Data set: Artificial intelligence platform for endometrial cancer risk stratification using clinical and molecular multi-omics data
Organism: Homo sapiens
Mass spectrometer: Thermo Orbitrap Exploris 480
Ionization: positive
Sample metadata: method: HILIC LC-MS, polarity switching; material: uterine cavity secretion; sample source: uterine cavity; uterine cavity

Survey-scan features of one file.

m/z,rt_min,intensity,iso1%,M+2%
74.096,0.10,1.6e7,-,-
74.096,0.24,1.7e7,-,-
74.096,0.38,1.6e7,-,-
475.297,0.40,1.1e7,31,5
102.128,0.41,8.5e6,-,-
544.457,0.47,2.1e7,37,-
383.315,0.47,1.3e7,22,-
663.453,0.48,8.9e8,48,11
607.390,0.48,1.5e8,41,9
551.328,0.48,6.0e7,38,7
708.511,0.48,5.8e7,50,15
355.284,0.48,5.2e7,23,-
736.542,0.48,4.6e7,52,11
327.253,0.48,4.4e7,25,-
495.265,0.48,4.3e7,28,-
516.425,0.48,3.5e7,32,7
73.718,0.48,3.2e7,-,-
488.394,0.48,1.8e7,26,-
73.829,0.48,1.6e7,-,-
348.256,0.48,1.4e7,-,-
680.480,0.48,1.3e7,47,15
439.203,0.48,1.2e7,28,-
407.385,0.49,6.0e7,28,-
429.372,0.49,2.3e7,33,-
637.305,0.49,2.0e7,48,-
536.428,0.49,1.4e7,27,-
685.435,0.49,1.3e7,53,-
355.070,0.49,1.3e7,-,-
499.333,0.49,1.2e7,-,-
379.354,0.49,1.0e7,-,-
393.370,0.49,9.2e6,-,-
371.101,0.49,7.6e6,33,-
336.312,0.50,3.8e8,20,2
326.342,0.50,8.6e7,25,-
298.310,0.50,7.5e7,-,-
351.323,0.50,6.5e7,19,-
538.444,0.50,4.7e7,29,6
312.326,0.50,4.0e7,-,-
149.023,0.50,3.1e7,-,-
340.357,0.50,2.9e7,23,-
431.178,0.50,2.6e7,24,-
119.086,0.50,1.7e7,-,-
531.274,0.50,1.3e7,-,-
338.341,0.50,1.2e7,-,-
323.292,0.50,1.0e7,-,-
232.133,0.51,6.4e8,16,1
260.238,0.51,5.2e7,-,-
369.297,0.51,4.0e7,-,-
433.177,0.51,3.9e7,-,-
284.295,0.51,1.3e7,-,-
376.259,0.52,5.0e8,22,-
347.315,0.52,3.9e8,21,-
364.342,0.52,1.3e8,22,-
413.323,0.52,8.0e7,22,-
341.266,0.52,5.4e7,-,-
393.286,0.52,4.9e7,-,-
493.384,0.52,2.9e7,-,-
188.070,0.52,2.9e7,-,-
421.317,0.52,2.9e7,-,-
280.250,0.52,2.6e7,-,-
429.297,0.52,2.5e7,-,-
203.094,0.52,2.0e7,-,-
357.240,0.52,1.9e7,-,-
521.416,0.52,1.2e7,-,-
204.102,0.52,1.2e7,-,-
391.341,0.53,1.1e9,23,4
319.284,0.53,7.5e8,19,2
408.368,0.53,4.9e8,25,4
151.096,0.53,1.0e8,7,-
385.292,0.53,1.0e8,20,-
436.399,0.53,4.4e7,-,-
537.410,0.53,4.2e7,26,-
401.266,0.53,3.2e7,-,-
282.279,0.53,1.8e7,-,-
565.441,0.53,1.4e7,37,-
377.326,0.53,1.0e7,-,-
510.399,0.53,9.1e6,-,-
363.310,0.54,2.6e9,23,3
380.337,0.54,7.7e8,24,3
480.425,0.54,8.2e7,27,-
195.123,0.54,7.1e7,10,-
89.060,0.54,6.1e7,6,-
581.437,0.54,4.8e7,-,-
554.425,0.54,1.2e7,-,-
463.399,0.54,1.0e7,-,-
452.394,0.56,1.4e9,27,5
435.367,0.56,1.0e9,26,4
445.292,0.56,7.1e7,25,-
457.349,0.56,6.9e7,28,-
133.086,0.56,5.8e7,7,-
473.323,0.56,3.4e7,-,-
438.378,0.56,2.3e7,-,-
598.451,0.56,1.7e7,-,-
653.494,0.56,1.4e7,-,-
421.352,0.56,8.8e6,-,-
424.362,0.57,3.3e9,25,4
407.336,0.57,2.8e9,25,4
429.318,0.57,1.4e8,26,-
239.149,0.57,1.1e8,12,-
625.462,0.57,4.5e7,-,-
415.211,0.57,2.0e7,31,-
697.520,0.57,1.5e7,-,-
510.435,0.57,1.2e7,-,-
642.477,0.57,1.1e7,49,-
379.305,0.57,9.9e6,-,-
496.420,0.58,2.8e9,29,5
479.393,0.58,8.0e8,28,5
524.451,0.58,1.3e8,29,-
501.375,0.58,8.3e7,35,-
517.349,0.58,5.1e7,28,-
482.404,0.58,3.8e7,-,-
177.112,0.58,3.5e7,12,-
468.388,0.59,8.1e9,28,5
451.362,0.59,2.7e9,26,5
473.344,0.59,2.0e8,25,-
489.318,0.59,1.4e8,26,-
283.175,0.59,1.2e8,12,-
669.488,0.59,2.9e7,-,-
257.248,0.59,2.0e7,-,-
301.274,0.59,1.4e7,20,-
221.138,0.59,8.5e6,-,-
540.446,0.60,4.0e9,32,6
523.420,0.60,6.4e8,31,6
568.477,0.60,1.6e8,30,-
545.401,0.60,9.4e7,-,-
526.430,0.60,4.4e7,32,-
713.515,0.60,2.6e7,-,-
440.358,0.60,2.1e7,-,-
352.306,0.60,1.4e7,-,-
554.462,0.60,1.3e7,-,-
512.414,0.61,9.2e9,30,6
495.388,0.61,1.6e9,29,5
517.370,0.61,1.8e8,34,-
533.344,0.61,1.6e8,31,-
327.201,0.61,1.2e8,13,-
567.446,0.62,2.9e8,37,6
612.503,0.62,9.6e7,34,7
589.427,0.62,6.4e7,47,-
309.227,0.62,8.2e6,-,-
584.472,0.63,2.8e9,34,7
371.227,0.63,8.2e7,19,-
484.384,0.63,2.7e7,-,-
570.457,0.63,2.5e7,-,-
556.440,0.64,9.0e9,32,6
539.414,0.64,1.0e9,32,6
561.396,0.64,1.7e8,33,-
577.370,0.64,1.4e8,32,8
656.530,0.64,5.8e7,40,-
139.111,0.64,1.0e7,-,-
628.498,0.65,2.3e9,37,8
611.472,0.65,1.9e8,32,8
633.454,0.65,5.5e7,-,-
528.409,0.65,3.3e7,-,-
614.483,0.65,2.9e7,-,-
600.466,0.67,1.0e10,35,8
583.441,0.67,8.5e8,35,7
605.423,0.67,2.4e8,31,-
621.396,0.67,2.2e8,39,11
415.253,0.67,6.4e7,25,-
150.118,0.67,1.0e7,-,-
672.524,0.68,2.8e9,39,9
655.498,0.68,1.6e8,33,-
74.726,0.68,9.1e7,-,-
700.556,0.68,7.0e7,40,-
677.479,0.68,5.0e7,41,-
572.437,0.68,4.8e7,22,-
74.837,0.68,3.6e7,-,-
156.138,0.68,1.3e7,-,-
644.492,0.69,1.0e10,37,9
627.467,0.69,6.9e8,32,7
71.611,0.69,3.6e8,-,-
649.449,0.69,1.8e8,37,-
665.423,0.69,1.7e8,30,10
459.279,0.69,5.5e7,20,-
71.834,0.69,2.9e7,-,-
716.551,0.70,2.7e9,41,10
311.269,0.70,7.9e8,21,2
699.524,0.70,1.3e8,35,-
744.583,0.70,6.0e7,37,-
293.259,0.70,5.2e7,-,-
79.729,0.70,3.7e7,-,-
688.518,0.71,9.6e9,39,10
671.493,0.71,5.2e8,-,-
693.475,0.71,1.6e8,-,-
709.449,0.71,1.1e8,-,-
503.305,0.71,4.0e7,31,-
616.463,0.71,3.7e7,-,-
760.577,0.72,2.1e9,42,11
743.550,0.72,7.6e7,-,-
789.614,0.72,2.0e7,-,-
732.545,0.73,8.1e9,41,11
715.519,0.73,3.3e8,-,-
737.501,0.73,1.0e8,41,-
753.475,0.73,7.9e7,43,-
547.332,0.73,2.7e7,-,-
746.560,0.73,1.8e7,-,-
776.571,0.74,4.4e9,43,12
804.603,0.74,1.1e9,46,-
704.515,0.74,2.7e7,-,-
820.598,0.75,2.5e9,47,13
864.624,0.75,1.3e9,49,14
848.629,0.75,4.9e8,49,-
892.656,0.75,3.1e8,50,14
936.682,0.75,1.4e8,54,-
91.178,0.75,8.9e7,-,-
803.571,0.75,8.0e7,-,-
455.345,0.75,6.0e7,60,-
96.070,0.75,4.7e7,-,-
91.290,0.75,4.3e7,-,-
446.832,0.75,4.2e7,55,-
847.596,0.75,3.1e7,-,-
825.554,0.75,3.0e7,44,-
96.182,0.75,2.3e7,-,-
841.527,0.75,1.9e7,-,-
424.302,0.75,1.3e7,-,-
99.185,0.75,1.2e7,-,-
507.369,0.76,8.2e8,55,-
485.355,0.76,7.6e8,58,-
463.342,0.76,6.4e8,51,-
908.650,0.76,5.4e8,48,-
454.829,0.76,3.0e8,40,-
441.329,0.76,2.8e8,47,-
952.677,0.76,2.7e8,54,15
476.842,0.76,2.5e8,-,-
543.399,0.76,2.1e8,63,-
498.855,0.76,2.0e8,-,-
521.386,0.76,1.9e8,62,-
432.816,0.76,1.9e8,44,-
499.373,0.76,1.8e8,59,-
996.703,0.76,1.2e8,62,18
477.359,0.76,1.0e8,68,-
490.858,0.76,5.9e7,53,-
468.845,0.76,5.9e7,-,-
512.871,0.76,5.1e7,47,-
608.385,0.76,4.9e7,27,-
652.411,0.76,4.7e7,26,-
564.359,0.76,3.4e7,20,-
1024.734,0.76,3.1e7,-,-
591.358,0.76,2.4e7,-,-
635.383,0.76,2.3e7,-,-
520.333,0.76,1.6e7,-,-
869.579,0.76,1.6e7,49,-
370.735,0.76,1.5e7,-,-
679.410,0.76,1.4e7,-,-
362.222,0.76,1.3e7,-,-
446.315,0.76,1.3e7,-,-
340.209,0.76,1.2e7,-,-
468.329,0.76,1.2e7,-,-
221.138,0.76,1.2e7,-,-
384.235,0.76,1.2e7,-,-
891.625,0.76,1.1e7,-,-
1068.761,0.76,1.0e7,-,-
913.604,0.76,1.0e7,-,-
105.854,0.76,9.5e6,-,-
548.336,0.76,9.1e6,-,-
443.807,0.76,8.2e6,-,-
265.165,0.76,8.0e6,-,-
551.395,0.78,7.8e8,56,-
529.382,0.78,7.7e8,51,-
573.408,0.78,7.7e8,59,-
639.447,0.78,1.8e8,69,-
565.412,0.78,1.6e8,-,-
609.437,0.78,1.5e8,71,-
520.868,0.78,1.4e8,-,-
661.460,0.78,1.2e8,74,-
542.881,0.78,1.2e8,-,-
587.926,0.78,1.1e8,-,-
683.473,0.78,9.6e7,69,-
564.895,0.78,8.6e7,-,-
302.305,0.78,6.1e7,-,-
1040.729,0.78,5.4e7,55,-
705.486,0.78,5.2e7,86,-
675.476,0.78,4.5e7,48,-
653.965,0.78,4.4e7,-,-
184.073,0.78,4.4e7,-,-
727.500,0.78,4.1e7,69,-
696.436,0.78,3.7e7,40,-
534.884,0.78,3.2e7,60,-
740.462,0.78,2.7e7,39,-
553.873,0.78,2.6e7,-,-
697.488,0.78,2.5e7,91,-
531.860,0.78,2.2e7,-,-
1084.755,0.78,2.2e7,79,-
784.490,0.78,2.1e7,-,-
750.014,0.78,2.1e7,-,-
794.605,0.78,2.0e7,-,-
509.846,0.78,2.0e7,85,-
487.834,0.78,1.8e7,-,-
465.820,0.78,1.4e7,57,-
723.435,0.78,1.1e7,-,-
828.515,0.78,1.1e7,-,-
495.820,0.78,1.0e7,-,-
598.399,0.78,8.3e6,-,-
929.579,0.78,8.1e6,-,-
71.050,0.78,8.0e6,-,-
595.421,0.79,4.9e8,62,-
758.569,0.79,3.1e8,-,-
617.434,0.79,2.9e8,65,-
782.568,0.79,2.7e8,50,-
274.274,0.79,2.4e8,16,-
784.582,0.79,1.4e8,43,-
806.568,0.79,1.0e8,51,-
631.450,0.79,9.4e7,66,-
808.583,0.79,8.1e7,-,-
810.599,0.79,7.0e7,52,-
786.599,0.79,5.8e7,45,-
586.908,0.79,3.2e7,-,-
756.553,0.79,2.5e7,-,-
780.552,0.79,2.4e7,-,-
766.574,0.79,2.1e7,51,-
768.589,0.79,1.6e7,-,-
710.453,0.79,1.6e7,-,-
834.599,0.79,1.4e7,-,-
730.536,0.79,1.3e7,-,-
578.374,0.79,1.2e7,-,-
138.091,0.79,8.5e6,-,-
513.419,0.80,3.2e7,23,-
709.449,0.80,2.1e7,-,-
608.921,0.80,1.9e7,-,-
451.363,0.80,1.9e7,-,-
665.423,0.80,1.5e7,68,-
100.076,0.80,1.0e7,-,-
86.060,0.80,9.1e6,-,-
627.899,0.80,7.8e6,-,-
123.055,0.81,2.0e8,-,-
653.463,0.81,4.8e7,32,-
753.476,0.81,2.4e7,-,-
218.211,0.81,2.2e7,-,-
621.397,0.81,1.2e7,-,-
311.269,0.82,2.5e8,19,2
496.420,0.82,1.6e7,33,-
407.336,0.82,1.4e7,-,-
333.251,0.82,1.1e7,21,-
96.070,0.82,7.8e6,-,-
468.389,0.83,5.3e7,27,8
640.450,0.83,4.6e7,-,-
424.363,0.83,2.2e7,21,-
195.123,0.83,2.1e7,-,-
293.259,0.83,1.6e7,-,-
363.310,0.84,1.3e7,-,-
630.934,0.84,1.2e7,-,-
640.952,0.84,1.2e7,-,-
217.105,0.84,8.5e6,-,-
246.243,0.85,1.9e7,-,-
759.542,0.87,1.2e7,-,-
661.460,0.89,8.0e7,67,-
697.489,0.89,1.7e7,79,-
96.070,0.90,1.1e7,-,-
372.293,0.92,5.0e7,24,-
495.820,0.92,9.3e6,81,-
476.842,0.93,1.0e8,48,-
499.373,0.93,8.5e7,20,-
683.474,0.93,6.4e7,69,-
455.831,0.93,1.2e7,31,-
468.330,0.93,8.5e6,-,-
485.356,0.94,3.6e8,53,-
952.677,0.94,1.5e8,55,20
521.386,0.94,1.0e8,55,-
344.262,0.94,7.2e7,19,6
980.709,0.94,3.5e7,-,-
509.847,0.94,1.4e7,45,-
719.502,0.94,9.1e6,92,-
996.704,0.95,1.1e8,52,18
498.856,0.95,9.9e7,-,-
1024.735,0.95,2.9e7,43,19
512.872,0.95,2.7e7,46,-
973.607,0.95,7.9e6,65,-
507.369,0.96,4.4e8,54,-
543.399,0.96,1.1e8,57,-
499.355,0.96,2.9e7,-,-
740.464,0.96,2.1e7,-,-
534.885,0.96,1.6e7,50,-
1068.762,0.96,1.5e7,50,19
784.490,0.96,1.3e7,-,-
487.833,0.96,1.1e7,58,-
517.833,0.96,1.1e7,72,-
529.382,0.97,4.2e8,58,-
1040.730,0.97,6.8e7,51,19
520.869,0.97,6.4e7,39,-
705.487,0.97,4.2e7,83,-
539.847,0.97,1.4e7,53,-
218.212,0.97,1.1e7,-,-
326.378,0.98,1.3e7,21,-
531.860,0.98,1.2e7,84,-
741.515,0.98,1.1e7,54,-
1112.789,0.98,8.0e6,64,-
565.412,1.00,8.8e7,75,-
1084.756,1.00,2.7e7,58,23
302.305,1.00,1.8e7,25,-
556.897,1.00,1.4e7,70,-
551.395,1.01,3.7e8,54,-
274.274,1.01,1.2e8,17,2
587.425,1.01,8.4e7,56,-
542.882,1.01,4.9e7,7,-
282.279,1.01,1.8e7,21,-
561.860,1.01,1.1e7,65,-
553.873,1.01,1.0e7,67,-
543.382,1.02,1.3e7,-,-
578.911,1.02,8.3e6,68,-
239.149,1.03,4.0e7,12,-
